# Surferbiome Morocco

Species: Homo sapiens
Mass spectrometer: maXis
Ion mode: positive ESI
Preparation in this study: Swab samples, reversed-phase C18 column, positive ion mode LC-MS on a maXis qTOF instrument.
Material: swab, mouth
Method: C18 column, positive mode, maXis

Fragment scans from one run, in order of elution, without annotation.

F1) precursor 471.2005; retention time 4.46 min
mz <- c(123.0833, 125.0970, 133.0949, 135.0790, 143.1103, 163.1174, 167.1120, 181.1248, 183.1021, 187.1508, 201.1286, 209.1219, 226.1524, 227.1313, 229.1257, 231.0905, 233.0790, 234.0931, 237.1246, 250.1109, 261.1124, 262.1134, 265.1416, 293.2671, 295.2157, 303.1597, 359.2091, 435.2704, 439.2322, 444.2299, 453.2542, 453.3013, 455.2825, 469.2403, 469.2715, 471.2007)
intensity <- c(154, 130, 97, 118, 141, 218, 123, 136, 159, 140, 94, 98, 105, 159, 104, 98, 164, 103, 87, 146, 1000, 197, 141, 91, 93, 98, 121, 103, 92, 89, 135, 102, 104, 107, 156, 104)

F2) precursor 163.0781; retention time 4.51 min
mz <- c(92.0564, 105.0362, 106.0379, 127.1231, 131.0664, 135.1069, 163.0788)
intensity <- c(115, 786, 351, 135, 131, 110, 1000)

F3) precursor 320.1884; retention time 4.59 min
mz <- c(97.0644, 99.0465, 107.0910, 122.1010, 126.0966, 137.0990, 147.1210, 149.0538, 149.0999, 166.0874, 167.1085, 169.1240, 193.1235, 194.1580, 205.0864, 217.1068, 219.0971, 232.1346, 237.1917, 246.1131, 251.2064, 253.1066, 253.1636, 257.1867, 260.2048, 282.2418, 284.1587, 302.1749, 302.2576, 303.1823, 304.1960, 306.1544, 308.0180, 308.1576, 315.1090, 320.1906)
intensity <- c(78, 84, 88, 94, 88, 101, 143, 110, 90, 94, 75, 83, 83, 83, 105, 93, 81, 90, 89, 83, 88, 83, 82, 78, 117, 89, 76, 173, 84, 102, 212, 104, 76, 77, 76, 1000)

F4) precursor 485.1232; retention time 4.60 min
mz <- c(99.0475, 105.0337, 153.0850, 159.0862, 161.0927, 163.0757, 189.1306, 192.0736, 193.1290, 193.1608, 197.1302, 227.1281, 245.1465, 246.1566, 249.1805, 255.0743, 261.1102, 261.1580, 262.1097, 285.1513, 299.1518, 311.8535, 365.7911, 369.2312, 374.7028, 433.2609, 441.2484, 451.2550, 465.2734, 466.2862, 468.2587, 469.2477, 470.2464, 482.7722, 483.2804, 485.1231)
intensity <- c(125, 97, 115, 93, 133, 122, 87, 81, 84, 93, 97, 190, 154, 98, 82, 82, 90, 86, 106, 82, 111, 86, 84, 196, 87, 128, 91, 101, 122, 90, 85, 230, 95, 84, 141, 1000)

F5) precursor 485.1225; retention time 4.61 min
mz <- c(137.0247, 165.1564, 199.1170, 201.1643, 215.1107, 215.1403, 229.1161, 233.0807, 247.1090, 261.1129, 262.1166, 289.1567, 289.1871, 298.2024, 304.2310, 307.1922, 308.2592, 309.1428, 317.2088, 328.1491, 335.2375, 336.2695, 341.1190, 351.2444, 377.2047, 386.4763, 437.2329, 451.3174, 467.2953, 469.2480, 471.2707, 478.7804, 482.2963, 483.2838, 483.3425, 485.1243)
intensity <- c(63, 64, 66, 62, 65, 72, 76, 67, 73, 1000, 144, 68, 64, 85, 65, 63, 74, 80, 73, 74, 72, 65, 65, 66, 64, 66, 63, 72, 72, 95, 64, 67, 76, 115, 67, 488)

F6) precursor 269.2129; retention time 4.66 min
mz <- c(81.0777, 86.0700, 95.0884, 99.0463, 105.0354, 107.0875, 107.1052, 109.0655, 109.1031, 109.1245, 111.0830, 115.0417, 124.0843, 127.0803, 137.0521, 139.1163, 149.1335, 151.1258, 169.0862, 175.0584, 182.1188, 185.0816, 187.0610, 189.0782, 191.1942, 223.2215, 225.0982, 233.1982, 237.1091, 250.1389, 251.1615, 251.2014, 252.2033, 253.1787, 253.2041, 269.2093)
intensity <- c(282, 214, 421, 236, 246, 218, 307, 218, 414, 221, 211, 207, 229, 250, 243, 282, 214, 207, 254, 229, 268, 214, 207, 311, 243, 221, 221, 218, 250, 229, 393, 750, 214, 221, 293, 1000)

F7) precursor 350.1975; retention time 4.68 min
mz <- c(99.0454, 101.0665, 125.0605, 126.8967, 129.0577, 146.0978, 149.0620, 149.0987, 150.0634, 162.0920, 162.1831, 165.0617, 173.1261, 179.0737, 180.1047, 188.1080, 190.0883, 197.1218, 198.0840, 207.1364, 218.0816, 228.1866, 231.1056, 233.1445, 240.1738, 251.1298, 267.1601, 277.1351, 286.1809, 288.1966, 330.2472, 330.6808, 332.1830, 333.2631, 336.1396, 350.1972)
intensity <- c(173, 156, 189, 177, 158, 257, 353, 153, 372, 240, 158, 218, 168, 156, 228, 372, 166, 168, 156, 242, 309, 168, 182, 170, 163, 158, 201, 189, 480, 180, 170, 168, 173, 264, 173, 1000)

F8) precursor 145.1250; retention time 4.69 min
mz <- c(75.0461, 83.0496, 89.0597, 89.0743, 97.1014, 101.0685, 103.0566, 103.0788, 104.0092, 107.0682, 107.0867, 119.0004, 121.9677, 127.0826, 127.1006, 128.0840, 145.1253)
intensity <- c(134, 112, 151, 155, 134, 141, 172, 136, 83, 160, 155, 155, 109, 143, 170, 158, 1000)

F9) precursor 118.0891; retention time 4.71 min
mz <- c(99.1078, 118.0867)
intensity <- c(106, 1000)

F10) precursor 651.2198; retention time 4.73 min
mz <- c(95.0882, 105.0735, 127.0756, 149.0634, 151.1212, 153.0947, 157.0853, 157.1200, 159.1247, 216.0360, 227.1293, 232.1360, 236.0639, 242.1528, 246.1564, 305.1382, 323.2108, 335.1851, 335.2209, 337.1065, 337.2008, 337.2314, 338.1116, 341.1882, 365.2132, 376.1662, 379.1772, 401.2188, 439.1504, 456.2085, 508.2570, 525.3058, 613.3264, 629.6487, 637.3858, 649.3425)
intensity <- c(50, 34, 45, 37, 32, 54, 35, 35, 37, 32, 91, 37, 35, 32, 35, 32, 33, 59, 52, 1000, 34, 43, 195, 48, 35, 33, 37, 41, 33, 32, 41, 33, 58, 35, 43, 106)

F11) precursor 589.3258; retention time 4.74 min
mz <- c(95.0885, 125.0981, 143.0780, 149.0585, 167.0735, 183.1119, 191.0682, 201.0798, 209.1344, 213.1172, 227.1434, 228.1463, 245.1423, 277.1791, 277.1997, 283.1594, 287.1657, 288.1646, 327.1734, 341.1221, 347.1917, 349.1993, 353.1915, 377.1808, 383.1989, 399.2004, 407.2082, 471.2570, 527.2500, 537.3664, 551.3222, 571.3056, 573.3522, 587.3088, 587.3621, 589.3195)
intensity <- c(312, 319, 352, 366, 322, 315, 322, 289, 366, 399, 805, 342, 450, 299, 315, 339, 1000, 302, 309, 282, 433, 406, 487, 285, 349, 393, 329, 329, 621, 312, 315, 305, 369, 289, 275, 426)

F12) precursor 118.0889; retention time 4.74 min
mz <- c(76.1888, 84.0544, 98.1917, 106.6574, 106.7169, 118.0886)
intensity <- c(59, 278, 342, 244, 83, 1000)

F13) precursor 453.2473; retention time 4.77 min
mz <- c(95.0868, 99.0460, 105.0336, 107.0478, 113.0635, 157.0877, 161.1042, 163.0763, 181.1280, 183.1077, 193.1622, 194.1206, 218.0875, 226.0810, 227.1332, 230.1430, 233.0827, 236.2167, 261.1052, 270.1189, 273.1854, 277.1422, 282.2050, 293.2914, 305.1813, 310.1602, 311.1868, 339.2598, 412.2292, 433.3076, 436.2423, 437.2622, 437.8102, 443.7740, 451.2698, 453.2505)
intensity <- c(71, 81, 118, 72, 70, 80, 74, 101, 151, 85, 72, 78, 72, 72, 92, 73, 124, 73, 84, 137, 71, 80, 79, 81, 78, 74, 78, 72, 91, 88, 107, 87, 71, 84, 140, 1000)

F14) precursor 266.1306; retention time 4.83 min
mz <- c(82.0545, 90.0289, 93.0769, 94.0718, 97.1055, 99.0880, 100.0878, 117.0354, 134.0990, 135.1177, 137.0439, 140.0002, 146.0888, 151.0772, 154.0110, 155.0470, 165.1382, 173.0827, 174.0906, 176.1202, 177.1690, 179.1909, 182.0372, 191.0983, 192.9521, 203.1422, 203.1847, 210.0691, 229.1247, 231.1346, 231.1743, 233.1501, 244.1334, 247.0599, 248.1619, 249.2002)
intensity <- c(420, 357, 516, 388, 458, 382, 363, 401, 350, 484, 433, 408, 388, 382, 388, 637, 420, 344, 1000, 363, 458, 376, 414, 357, 408, 344, 420, 503, 420, 420, 452, 363, 363, 395, 611, 433)

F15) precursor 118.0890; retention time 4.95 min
mz <- c(75.6761, 115.5201, 118.0880)
intensity <- c(101, 322, 1000)

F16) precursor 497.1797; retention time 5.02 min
mz <- c(85.0672, 111.0834, 119.0831, 125.1008, 133.0915, 142.1261, 151.0383, 155.1106, 161.0942, 162.0670, 167.1053, 180.1850, 181.0933, 181.1308, 184.0748, 187.1199, 218.1743, 221.1498, 222.1107, 237.0057, 261.1093, 262.1179, 277.0721, 279.1613, 284.1654, 306.2867, 323.1859, 331.2167, 341.1980, 390.3134, 463.3710, 474.2672, 478.2842, 495.2497, 495.3037, 497.1806)
intensity <- c(73, 114, 70, 106, 71, 70, 75, 69, 95, 70, 92, 75, 76, 76, 88, 103, 89, 69, 78, 69, 287, 75, 158, 105, 71, 71, 109, 80, 71, 75, 71, 79, 97, 84, 94, 1000)

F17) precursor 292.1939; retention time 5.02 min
mz <- c(95.0888, 108.0850, 111.1190, 124.0868, 127.1098, 128.1090, 129.9742, 133.1049, 147.1018, 148.1137, 149.1006, 155.1084, 158.1009, 165.0950, 175.1483, 182.1327, 188.1505, 191.1343, 192.1369, 194.1193, 203.1793, 205.1590, 208.1250, 209.1586, 211.2076, 218.1580, 218.1889, 230.1933, 247.1948, 250.1365, 261.1420, 270.3216, 273.1972, 274.1864, 275.1858, 292.1966)
intensity <- c(138, 322, 130, 146, 119, 113, 152, 117, 132, 150, 130, 148, 128, 130, 119, 134, 121, 117, 121, 184, 142, 119, 117, 150, 182, 132, 121, 249, 119, 164, 115, 136, 125, 123, 182, 1000)

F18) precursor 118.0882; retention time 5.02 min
mz <- c(77.0082, 100.0422, 118.0891)
intensity <- c(143, 134, 1000)

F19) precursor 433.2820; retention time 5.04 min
mz <- c(108.0558, 118.0886, 121.0716, 123.0856, 123.1253, 133.0686, 137.0474, 138.0501, 139.1149, 153.0947, 156.0777, 167.1084, 193.1206, 196.8037, 197.1340, 218.1946, 227.1521, 245.0754, 245.1458, 251.1716, 295.2234, 301.2732, 322.1697, 333.2090, 347.1141, 349.1057, 354.2050, 405.7007, 414.2526, 415.2755, 415.3141, 416.2787, 418.3050, 431.2446, 431.3094, 433.2802)
intensity <- c(99, 187, 105, 107, 108, 110, 962, 207, 149, 122, 110, 167, 178, 113, 102, 97, 99, 128, 104, 99, 154, 132, 108, 102, 102, 99, 99, 110, 139, 107, 100, 167, 105, 167, 102, 1000)

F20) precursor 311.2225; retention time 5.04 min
mz <- c(93.0719, 95.9493, 112.0785, 123.1179, 125.0974, 126.9551, 130.0760, 131.1005, 133.1019, 139.0844, 143.0412, 143.0724, 151.1140, 155.1082, 156.1001, 164.0365, 164.1256, 173.1176, 189.1147, 193.0626, 195.0980, 199.1026, 214.0887, 247.2095, 247.7432, 263.2274, 265.2081, 269.1786, 271.2837, 275.2019, 277.0792, 292.1848, 293.2148, 295.2310, 300.7111, 311.2191)
intensity <- c(384, 537, 408, 549, 372, 384, 433, 372, 750, 433, 390, 433, 378, 1000, 390, 463, 402, 378, 720, 415, 415, 390, 384, 433, 433, 512, 445, 567, 408, 591, 378, 384, 921, 378, 396, 646)

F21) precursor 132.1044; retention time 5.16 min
mz <- c(86.1015, 94.0736, 117.9618, 132.1040)
intensity <- c(532, 126, 101, 1000)

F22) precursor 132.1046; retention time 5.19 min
mz <- c(79.9700, 86.0969, 87.1018, 91.0558, 113.8933, 113.9644, 127.0714, 132.1043)
intensity <- c(74, 253, 322, 171, 99, 146, 182, 1000)

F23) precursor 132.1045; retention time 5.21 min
mz <- c(86.0986, 87.1032, 89.0883, 132.1031)
intensity <- c(726, 154, 98, 1000)

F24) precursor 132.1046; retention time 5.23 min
mz <- c(75.2737, 86.0987, 87.1004, 106.7477, 116.2390, 132.1048)
intensity <- c(106, 627, 133, 133, 95, 1000)

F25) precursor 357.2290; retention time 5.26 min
mz <- c(88.1153, 93.0738, 95.0634, 107.0498, 107.0889, 108.0868, 111.0811, 113.0993, 116.1168, 125.1318, 137.1035, 150.0625, 151.0820, 151.1162, 163.0776, 179.0153, 179.0701, 181.1359, 181.1546, 187.1292, 195.1313, 228.1568, 249.1562, 255.1736, 269.1362, 279.2321, 281.1772, 281.2272, 285.2584, 286.2194, 339.2574, 340.2964, 341.2483, 347.1992, 355.2888, 357.2310)
intensity <- c(211, 181, 172, 181, 175, 193, 211, 175, 175, 178, 193, 184, 214, 217, 1000, 208, 267, 184, 196, 202, 172, 196, 199, 184, 196, 175, 187, 181, 187, 193, 181, 220, 321, 205, 273, 691)

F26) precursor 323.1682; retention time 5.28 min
mz <- c(99.0822, 105.0398, 107.0499, 125.0608, 129.0693, 136.0559, 157.0628, 160.0489, 161.0651, 162.8271, 165.1240, 167.0735, 171.1230, 173.1599, 176.0872, 177.0926, 185.0997, 189.1252, 192.1056, 193.0981, 202.0994, 207.1396, 209.1204, 241.0931, 245.0754, 249.8598, 259.1724, 260.1749, 263.0799, 303.1706, 303.2364, 305.1847, 307.2087, 307.2271, 321.1161, 323.1666)
intensity <- c(260, 238, 415, 256, 263, 274, 263, 245, 357, 260, 444, 249, 245, 300, 401, 325, 386, 274, 256, 245, 325, 267, 242, 249, 318, 260, 487, 278, 292, 245, 281, 347, 303, 256, 354, 1000)

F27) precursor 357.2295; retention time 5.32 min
mz <- c(91.0559, 94.0679, 105.0335, 108.0785, 118.0893, 127.1170, 135.0814, 139.0914, 149.0609, 155.1082, 157.0883, 157.1149, 163.0793, 163.1171, 168.1352, 171.1059, 176.1122, 179.0762, 182.0574, 211.1293, 211.1755, 215.1573, 227.1011, 232.2191, 236.1584, 246.2249, 275.1204, 277.1916, 282.0979, 338.2399, 339.2546, 341.1403, 349.7112, 355.2396, 355.2812, 357.2292)
intensity <- c(105, 108, 163, 103, 213, 181, 101, 126, 98, 123, 156, 113, 460, 106, 101, 111, 108, 158, 110, 103, 100, 106, 131, 105, 100, 98, 125, 110, 108, 133, 120, 101, 130, 151, 228, 1000)

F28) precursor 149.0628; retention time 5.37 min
mz <- c(105.0367, 106.0394, 149.0646)
intensity <- c(379, 26, 1000)

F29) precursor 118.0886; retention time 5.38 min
mz <- c(87.4375, 91.0616, 107.8534, 118.0898)
intensity <- c(282, 289, 40, 1000)

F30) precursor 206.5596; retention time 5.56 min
mz <- c(77.0396, 94.0661, 105.0355, 106.0400, 132.9690, 149.0999, 160.9919, 161.9961, 163.0757, 167.0391, 179.0045, 184.9928, 185.1577, 186.0460, 195.0537, 195.0771, 196.9544, 197.0151, 198.0159, 199.0102, 199.2234, 204.0556, 205.0194)
intensity <- c(95, 116, 1000, 130, 147, 69, 219, 113, 99, 139, 277, 95, 124, 147, 435, 187, 113, 460, 82, 63, 105, 252, 103)

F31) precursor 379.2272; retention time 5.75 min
mz <- c(84.0854, 105.0743, 113.0613, 133.1041, 149.0609, 151.1187, 174.9140, 175.0185, 176.0211, 193.0303, 193.0791, 201.1666, 207.1422, 249.0904, 250.0942, 267.0997, 285.1140, 305.1537, 323.1646, 362.2068, 377.2231, 377.2860, 379.2261)
intensity <- c(30, 32, 30, 32, 90, 31, 31, 1000, 86, 355, 43, 31, 31, 253, 42, 35, 30, 115, 116, 32, 40, 36, 550)

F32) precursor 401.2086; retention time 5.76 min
mz <- c(100.0480, 107.0518, 119.0916, 127.0401, 127.0782, 129.0707, 135.0814, 137.1384, 143.0744, 149.0630, 151.0771, 154.1022, 172.0549, 177.0552, 179.0711, 191.0955, 207.1279, 215.0203, 216.0271, 223.1345, 229.1622, 233.1287, 247.0334, 256.1864, 259.1634, 261.0560, 268.1424, 271.0768, 323.2015, 335.2512, 345.1481, 361.2050, 399.1983, 399.2445, 399.3099, 401.2072)
intensity <- c(64, 53, 49, 64, 58, 52, 53, 49, 53, 106, 54, 56, 67, 78, 57, 58, 51, 54, 75, 50, 87, 51, 53, 55, 58, 49, 67, 72, 54, 61, 85, 56, 56, 56, 108, 1000)

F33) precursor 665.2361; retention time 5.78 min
mz <- c(93.0709, 141.0899, 143.1053, 157.1060, 163.0789, 171.0838, 183.1184, 201.0877, 220.1220, 229.1608, 231.1753, 268.1631, 273.0439, 281.2539, 311.3093, 337.1064, 338.1109, 351.1223, 351.2037, 352.1233, 353.0807, 354.0814, 354.2348, 355.1857, 384.8632, 443.2838, 463.2364, 475.3538, 574.3701, 608.2899, 611.3382, 644.4185, 662.4138, 662.4496, 663.3529, 663.4365)
intensity <- c(66, 64, 70, 79, 68, 71, 66, 66, 88, 71, 78, 106, 64, 67, 73, 908, 162, 1000, 85, 407, 179, 82, 64, 65, 65, 72, 79, 64, 68, 68, 86, 70, 77, 86, 89, 208)

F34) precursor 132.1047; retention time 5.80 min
mz <- c(86.0988, 87.1050, 105.0743, 113.0169, 132.1052)
intensity <- c(966, 266, 137, 244, 1000)

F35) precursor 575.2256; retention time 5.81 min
mz <- c(95.0518, 143.1096, 149.0652, 152.8315, 155.0141, 209.1530, 222.1290, 227.1348, 227.1800, 232.1282, 245.1504, 261.1099, 262.1167, 289.1555, 291.1968, 293.1903, 298.2076, 302.1396, 310.2124, 313.2095, 313.2754, 314.2784, 334.9637, 337.1058, 338.1085, 365.1337, 365.2775, 413.2221, 416.7288, 437.2276, 537.2773, 538.2880, 555.2971, 557.3372, 572.3041, 573.3556)
intensity <- c(66, 116, 162, 72, 66, 67, 73, 169, 66, 70, 64, 605, 171, 64, 65, 80, 120, 66, 65, 65, 503, 121, 68, 1000, 265, 132, 81, 84, 79, 64, 248, 87, 289, 65, 97, 91)

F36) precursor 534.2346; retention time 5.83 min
mz <- c(100.0778, 105.0353, 106.0383, 113.0951, 149.0634, 150.0660, 187.1156, 193.0868, 194.0914, 203.1308, 256.1896, 257.0724, 257.2279, 261.1095, 267.1961, 278.0851, 307.1192, 308.1262, 337.1085, 351.1481, 352.1514, 355.2457, 377.7715, 395.7212, 399.1927, 400.7073, 401.2526, 495.3027, 497.3322, 499.2935, 520.4058, 532.2901, 532.3487, 532.3792, 532.4163, 534.2377)
intensity <- c(44, 48, 50, 43, 1000, 89, 45, 345, 68, 46, 46, 67, 60, 149, 48, 45, 519, 96, 78, 78, 59, 56, 47, 52, 43, 54, 43, 43, 68, 48, 43, 62, 58, 90, 55, 83)

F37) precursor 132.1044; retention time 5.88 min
mz <- c(86.1000, 87.1027, 100.9768, 113.9636, 125.0607, 132.1050)
intensity <- c(340, 271, 124, 91, 107, 1000)

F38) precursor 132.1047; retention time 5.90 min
mz <- c(86.1001, 113.9933, 132.1039)
intensity <- c(1000, 165, 881)

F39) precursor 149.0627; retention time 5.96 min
mz <- c(105.0363, 105.0566, 106.0392, 125.1476, 149.0633)
intensity <- c(273, 37, 67, 25, 1000)

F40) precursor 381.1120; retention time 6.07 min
mz <- c(111.1209, 117.0676, 133.0629, 139.1523, 146.1028, 147.1208, 151.0356, 155.0587, 161.1041, 163.1136, 166.1487, 171.0994, 175.0455, 177.1663, 180.1047, 202.9750, 207.1136, 227.0742, 235.1971, 252.0701, 261.1159, 278.2616, 280.2135, 284.2186, 296.6743, 307.2820, 316.7232, 319.2896, 339.1898, 345.2706, 347.2584, 363.2744, 365.2602, 379.2525, 379.3263, 381.1121)
intensity <- c(62, 69, 62, 54, 72, 57, 82, 61, 59, 59, 73, 54, 52, 59, 78, 64, 91, 56, 70, 50, 62, 72, 64, 85, 51, 63, 72, 83, 117, 61, 52, 61, 62, 63, 59, 1000)
